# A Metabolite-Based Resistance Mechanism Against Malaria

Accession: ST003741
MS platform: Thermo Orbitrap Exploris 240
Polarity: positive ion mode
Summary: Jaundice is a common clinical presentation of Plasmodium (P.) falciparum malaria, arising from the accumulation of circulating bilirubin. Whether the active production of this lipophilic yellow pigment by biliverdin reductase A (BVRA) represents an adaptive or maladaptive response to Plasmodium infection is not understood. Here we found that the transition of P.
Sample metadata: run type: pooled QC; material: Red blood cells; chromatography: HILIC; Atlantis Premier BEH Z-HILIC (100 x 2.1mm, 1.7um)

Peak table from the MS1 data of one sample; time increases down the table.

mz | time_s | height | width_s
842.0553 | 826 | 1.4e5 | 6
842.1670 | 826 | 1.4e5 | 7
839.6675 | 826 | 1.2e5 | 5
483.1221 | 826 | 1.1e5 | 6
265.1867 | 826 | 1.1e5 | 4
838.7721 | 826 | 1.1e5 | 6
321.1063 | 826 | 1.1e5 | 6
373.0143 | 826 | 9.7e4 | 10
841.9971 | 826 | 9.2e4 | 11
133.1013 | 826 | 8.5e4 | 6
805.4744 | 826 | 7.8e4 | 12
385.1452 | 826 | 7.6e4 | 6
844.0012 | 826 | 7.4e4 | 15
799.7360 | 826 | 7.4e4 | 12
177.0608 | 826 | 7.4e4 | 8
842.3883 | 826 | 7.0e4 | 12
779.7911 | 826 | 6.9e4 | 6
401.1103 | 826 | 6.8e4 | 6
843.5552 | 826 | 2.6e5 | 7
799.3171 | 826 | 2.6e5 | 6
840.3316 | 826 | 2.5e5 | 6
892.0007 | 826 | 1.4e5 | 3
799.3699 | 826 | 1.3e5 | 9
218.1860 | 826 | 1.2e5 | 5
799.5803 | 826 | 1.2e5 | 12
891.8223 | 826 | 1.2e5 | 8
796.7362 | 826 | 1.1e5 | 9
759.6023 | 826 | 1.1e5 | 13
842.2212 | 826 | 9.4e4 | 14
838.9985 | 826 | 9.4e4 | 16
891.7046 | 826 | 9.4e4 | 5
893.4103 | 826 | 8.5e4 | 18
235.0220 | 826 | 8.3e4 | 8
245.2333 | 826 | 7.9e4 | 7
800.2090 | 827 | 8.6e4 | 7
838.6105 | 827 | 7.6e4 | 6
74.0972 | 829 | 2.3e5 | 7
799.5281 | 829 | 9.3e4 | 6
798.1580 | 829 | 8.8e4 | 4
800.0498 | 829 | 7.4e4 | 20
842.5542 | 830 | 1.4e5 | 6
843.9457 | 830 | 9.0e4 | 9
888.0550 | 830 | 8.5e4 | 7
838.0533 | 830 | 7.7e4 | 14
838.9421 | 830 | 7.0e4 | 17
896.4099 | 831 | 1.0e5 | 22
888.2910 | 831 | 9.2e4 | 11
721.1442 | 832 | 1.4e5 | 7
374.3009 | 832 | 1.0e5 | 13
794.5781 | 832 | 9.7e4 | 6
896.7630 | 832 | 9.1e4 | 5
896.3505 | 832 | 8.4e4 | 20
841.8348 | 832 | 8.0e4 | 22
218.9839 | 832 | 7.9e4 | 25
839.7778 | 832 | 7.9e4 | 14
848.0523 | 832 | 7.0e4 | 11
842.6097 | 833 | 1.0e5 | 18
838.8321 | 833 | 9.2e4 | 13
838.6649 | 833 | 8.5e4 | 19
802.3664 | 833 | 7.7e4 | 20
798.3684 | 833 | 7.5e4 | 13
840.6660 | 833 | 7.2e4 | 17
206.0550 | 833 | 6.9e4 | 56
844.3851 | 834 | 1.1e5 | 7
805.5830 | 834 | 8.4e4 | 8
347.1669 | 835 | 1.2e5 | 7
888.1744 | 835 | 9.3e4 | 22
887.9368 | 835 | 7.9e4 | 6
844.4966 | 836 | 1.0e5 | 10
843.3871 | 836 | 1.0e5 | 7
721.4308 | 836 | 7.9e4 | 29
842.8333 | 837 | 9.9e4 | 8
889.5283 | 837 | 9.1e4 | 18
850.5034 | 837 | 8.0e4 | 8
800.3142 | 838 | 7.3e4 | 7
805.4771 | 838 | 7.2e4 | 6
335.1921 | 839 | 2.2e5 | 6
839.1106 | 839 | 1.1e5 | 3
794.8405 | 839 | 1.0e5 | 14
802.2611 | 839 | 8.5e4 | 23
842.6664 | 839 | 7.7e4 | 10
843.0545 | 839 | 6.9e4 | 10
757.4015 | 840 | 3.2e5 | 10
886.4675 | 840 | 1.1e5 | 5
850.3346 | 840 | 1.0e5 | 9
844.6069 | 840 | 8.5e4 | 8
800.1552 | 840 | 8.1e4 | 17
891.5880 | 840 | 7.3e4 | 21
839.7209 | 840 | 6.9e4 | 19
319.1607 | 840 | 2.3e5 | 7
797.4752 | 840 | 1.6e5 | 6
892.9969 | 840 | 7.1e4 | 11
756.9500 | 840 | 6.9e4 | 8
447.0671 | 841 | 6.1e5 | 6
324.0586 | 841 | 1.4e5 | 6
893.4704 | 841 | 8.9e4 | 12
838.5539 | 841 | 6.9e4 | 6
846.7748 | 843 | 1.7e5 | 12
847.1082 | 843 | 9.3e4 | 11
844.3853 | 844 | 1.2e5 | 5
891.2930 | 844 | 7.9e4 | 10
794.7350 | 845 | 8.9e4 | 17
891.4687 | 845 | 7.5e4 | 18
891.9397 | 846 | 1.0e5 | 5
843.9986 | 846 | 9.8e4 | 10
893.4119 | 846 | 9.7e4 | 12
839.3854 | 846 | 8.9e4 | 20
895.5245 | 846 | 8.3e4 | 7
837.3838 | 846 | 7.7e4 | 8
840.9448 | 847 | 1.5e5 | 7
857.4683 | 847 | 1.4e5 | 11
802.3138 | 847 | 1.2e5 | 13
890.3518 | 847 | 1.1e5 | 13
796.4738 | 847 | 1.1e5 | 9
323.0656 | 847 | 1.0e5 | 6
893.3514 | 847 | 9.7e4 | 13
799.6335 | 847 | 8.9e4 | 12
850.4477 | 847 | 7.5e4 | 25
887.0560 | 847 | 7.0e4 | 8
757.0510 | 848 | 1.2e5 | 11
796.2101 | 848 | 1.1e5 | 16
842.8324 | 848 | 8.4e4 | 8
889.5868 | 848 | 7.8e4 | 14
759.4523 | 849 | 1.5e5 | 7
844.7176 | 849 | 1.1e5 | 9
802.2067 | 849 | 1.0e5 | 6
758.1006 | 849 | 9.6e4 | 11
797.7385 | 849 | 9.2e4 | 6
798.0533 | 849 | 8.6e4 | 15
885.6931 | 849 | 8.0e4 | 6
794.1038 | 849 | 7.3e4 | 6
756.6496 | 849 | 7.2e4 | 9
796.8429 | 850 | 3.6e5 | 14
608.0880 | 850 | 2.9e5 | 8
799.2113 | 850 | 1.8e5 | 13
846.8305 | 850 | 1.4e5 | 8
797.5280 | 850 | 1.3e5 | 6
798.2626 | 850 | 1.1e5 | 12
888.2317 | 850 | 1.0e5 | 6
799.9448 | 850 | 9.5e4 | 17
794.6830 | 850 | 9.2e4 | 26
839.4417 | 850 | 7.4e4 | 6
630.0700 | 850 | 7.0e4 | 6
893.1754 | 851 | 1.6e5 | 18
759.2011 | 851 | 1.3e5 | 21
888.0565 | 851 | 8.6e4 | 8
893.8180 | 851 | 8.3e4 | 12
840.7214 | 851 | 8.3e4 | 16
842.9986 | 851 | 8.1e4 | 10
319.1608 | 852 | 2.7e5 | 6
840.4996 | 852 | 1.9e5 | 9
839.0536 | 852 | 1.1e5 | 16
759.6523 | 853 | 9.0e4 | 12
890.1165 | 853 | 8.3e4 | 8
838.2236 | 853 | 7.8e4 | 8
892.9992 | 854 | 8.8e4 | 6
779.4264 | 854 | 8.4e4 | 7
893.7606 | 854 | 7.6e4 | 17
897.8192 | 854 | 7.5e4 | 6
886.4075 | 854 | 6.9e4 | 11
375.3212 | 855 | 1.7e5 | 60
844.1065 | 855 | 1.2e5 | 6
849.1064 | 855 | 1.0e5 | 7
847.0520 | 855 | 9.8e4 | 14
794.7879 | 856 | 1.4e5 | 8
799.5805 | 856 | 1.3e5 | 15
844.3291 | 856 | 1.2e5 | 18
796.5259 | 856 | 9.5e4 | 8
888.2906 | 856 | 9.4e4 | 6
848.1086 | 856 | 8.5e4 | 13
844.7201 | 856 | 8.3e4 | 10
839.5529 | 856 | 7.7e4 | 7
894.0550 | 857 | 1.5e5 | 17
843.3317 | 857 | 1.2e5 | 17
798.4195 | 857 | 1.1e5 | 5
890.0589 | 857 | 9.4e4 | 13
886.4683 | 857 | 7.9e4 | 8
796.0005 | 857 | 6.8e4 | 7
796.0511 | 858 | 9.9e4 | 16
850.2248 | 859 | 9.4e4 | 27
837.9407 | 860 | 1.0e5 | 8
842.7216 | 861 | 9.4e4 | 14
839.0545 | 862 | 1.2e5 | 15
805.5823 | 862 | 9.5e4 | 25
894.1712 | 862 | 7.8e4 | 26
890.2358 | 862 | 7.5e4 | 5
721.1921 | 863 | 3.0e5 | 5
796.1046 | 863 | 2.2e5 | 5
891.7634 | 863 | 1.7e5 | 5
891.5280 | 863 | 1.7e5 | 6
888.4103 | 863 | 1.0e5 | 8
798.9459 | 863 | 9.8e4 | 6
802.2087 | 863 | 7.2e4 | 13
839.8338 | 863 | 7.1e4 | 9
843.6673 | 864 | 2.5e5 | 15
799.4224 | 864 | 2.5e5 | 6
893.1162 | 864 | 2.2e5 | 6
798.0015 | 864 | 1.9e5 | 6
889.6460 | 864 | 1.5e5 | 11
893.4708 | 864 | 1.5e5 | 10
